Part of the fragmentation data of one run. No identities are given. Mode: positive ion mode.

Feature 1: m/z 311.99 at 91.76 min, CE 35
mass/charge|Abundance
124.85|1
180.85|1
213.99|1
253.94|1
254.93|1
259.81|1
265.75|1
270.70|1
271.81|1
283.76|1
290.99|1
293.76|1
294.84|1
303.21|1
311.65|999

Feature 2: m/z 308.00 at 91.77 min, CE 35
mass/charge|Abundance
307.71|999

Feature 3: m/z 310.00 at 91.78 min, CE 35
mass/charge|Abundance
177.93|1
279.92|1
291.75|1
292.88|1
309.60|999

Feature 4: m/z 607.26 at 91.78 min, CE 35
mass/charge|Abundance
606.99|999

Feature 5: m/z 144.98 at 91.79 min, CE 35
mass/charge|Abundance
144.58|999

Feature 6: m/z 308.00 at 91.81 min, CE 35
mass/charge|Abundance
128.88|1
138.13|1
203.92|1
243.84|1
247.95|1
261.72|1
272.72|1
279.80|1
289.84|1
290.81|1
295.88|1
297.80|1
307.63|999

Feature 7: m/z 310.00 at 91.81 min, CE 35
mass/charge|Abundance
185.91|27
263.96|26
267.71|999
281.74|92
289.95|55
291.70|99

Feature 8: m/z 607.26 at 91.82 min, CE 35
mass/charge|Abundance
606.99|999

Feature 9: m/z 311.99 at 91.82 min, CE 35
mass/charge|Abundance
311.67|999

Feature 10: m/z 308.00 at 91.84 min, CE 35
mass/charge|Abundance
307.67|999

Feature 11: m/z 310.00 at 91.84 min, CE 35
mass/charge|Abundance
150.96|1
251.08|1
267.70|6
271.96|1
281.85|1
289.71|1
291.84|1
309.65|999

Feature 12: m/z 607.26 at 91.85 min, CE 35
mass/charge|Abundance
607.03|999

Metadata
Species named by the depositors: Solanum lycopersicum
MS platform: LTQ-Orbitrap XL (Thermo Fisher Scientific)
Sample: tissue: fruit; ecotype: Micro-Tom; organism: Solanum lycopersicum; dev stage: stage 2 fruit; cultivar: Micro-Tom
Project: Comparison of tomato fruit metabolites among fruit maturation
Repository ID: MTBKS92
